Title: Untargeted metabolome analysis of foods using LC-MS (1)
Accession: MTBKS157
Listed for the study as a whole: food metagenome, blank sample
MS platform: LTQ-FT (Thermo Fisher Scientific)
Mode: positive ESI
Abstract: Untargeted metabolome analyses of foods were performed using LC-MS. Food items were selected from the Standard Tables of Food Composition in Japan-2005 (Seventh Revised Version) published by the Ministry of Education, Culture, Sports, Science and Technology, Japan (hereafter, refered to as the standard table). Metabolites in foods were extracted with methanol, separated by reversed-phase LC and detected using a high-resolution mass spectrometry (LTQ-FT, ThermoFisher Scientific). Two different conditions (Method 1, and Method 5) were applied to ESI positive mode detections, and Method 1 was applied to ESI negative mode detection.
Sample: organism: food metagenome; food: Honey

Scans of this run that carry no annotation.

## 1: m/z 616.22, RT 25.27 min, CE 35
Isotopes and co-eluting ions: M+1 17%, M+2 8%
289.0386 <79>, 292.2369 <50>, 310.0982 <206>, 328.1409 <1000>, 435.8434 <57>, 562.3138 <77>, 597.7282 <96>, 598.4174 <98>

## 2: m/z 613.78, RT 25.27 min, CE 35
355.2629 <114>, 392.2078 <177>, 416.0989 <433>, 432.2077 <130>, 434.3385 <148>, 442.2311 <205>, 451.3952 <170>, 468.1667 <135>, 515.2885 <363>, 518.4390 <119>, 538.1828 <240>, 552.1801 <140>, 560.6549 <174>, 578.4958 <339>, 584.0528 <262>, 587.2487 <123>, 595.4238 <1000>, 596.3458 <482>

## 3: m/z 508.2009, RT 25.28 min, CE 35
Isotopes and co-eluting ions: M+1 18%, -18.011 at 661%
166.1027 <1000>, 166.9886 <669>, 222.1270 <55>, 257.2729 <71>, 299.3232 <66>, 327.8115 <85>, 328.7481 <216>, 344.1025 <48>, 372.0517 <41>, 380.2081 <47>, 449.0463 <46>, 455.4528 <59>, 490.8140 <525>, 491.5074 <148>, 499.2289 <94>

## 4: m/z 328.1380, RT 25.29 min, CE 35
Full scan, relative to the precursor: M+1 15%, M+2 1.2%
293.2484 <49>, 311.1705 <1000>

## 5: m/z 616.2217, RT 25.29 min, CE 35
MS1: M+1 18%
310.1889 <241>, 328.1165 <1000>, 598.2156 <198>

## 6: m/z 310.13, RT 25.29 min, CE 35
120.0737 <50>, 165.9961 <197>, 177.9979 <62>, 264.1371 <259>, 282.1500 <160>, 292.1535 <1000>

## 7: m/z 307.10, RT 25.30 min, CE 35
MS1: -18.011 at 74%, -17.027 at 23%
144.9797 <118>, 180.8829 <82>, 210.9391 <105>, 223.1439 <60>, 225.0485 <57>, 228.9909 <65>, 240.8624 <198>, 243.1208 <110>, 246.8458 <44>, 253.0481 <99>, 259.0260 <62>, 260.9425 <391>, 265.1603 <49>, 271.0637 <363>, 276.1411 <53>, 289.0824 <1000>, 298.3040 <57>

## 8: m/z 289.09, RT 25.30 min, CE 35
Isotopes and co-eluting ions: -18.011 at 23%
126.9158 <202>, 144.8949 <83>, 169.0188 <82>, 180.9285 <57>, 199.0909 <166>, 211.1090 <114>, 213.0343 <48>, 215.0616 <63>, 217.0143 <47>, 222.9129 <139>, 228.9828 <43>, 241.0289 <79>, 243.0050 <84>, 245.0073 <53>, 252.9218 <319>, 261.1616 <69>, 271.0159 <1000>, 280.0508 <163>

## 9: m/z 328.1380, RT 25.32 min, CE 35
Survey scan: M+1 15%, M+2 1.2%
293.2195 <56>, 311.2163 <1000>

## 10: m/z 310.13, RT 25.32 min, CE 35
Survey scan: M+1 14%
119.9975 <45>, 166.0081 <192>, 178.0703 <68>, 264.1328 <259>, 282.1146 <151>, 292.1282 <1000>

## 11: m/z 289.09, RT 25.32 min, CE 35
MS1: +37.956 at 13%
127.0263 <218>, 157.0607 <48>, 162.8985 <76>, 169.0031 <90>, 181.1180 <45>, 195.2501 <46>, 211.1539 <72>, 217.2643 <43>, 223.0251 <128>, 229.1005 <44>, 234.9812 <61>, 240.9651 <177>, 242.9625 <110>, 253.1248 <199>, 259.0974 <102>, 261.0866 <85>, 271.0757 <1000>, 279.7606 <209>

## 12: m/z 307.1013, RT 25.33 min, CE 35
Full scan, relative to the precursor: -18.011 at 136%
136.9507 <64>, 199.0108 <101>, 210.9739 <86>, 217.0703 <137>, 218.7883 <104>, 226.9119 <72>, 241.2206 <70>, 246.8868 <188>, 253.0298 <151>, 259.0523 <161>, 260.3047 <94>, 261.1620 <301>, 263.0390 <71>, 271.1245 <552>, 277.1936 <76>, 278.8986 <244>, 289.2417 <1000>, 289.9482 <81>
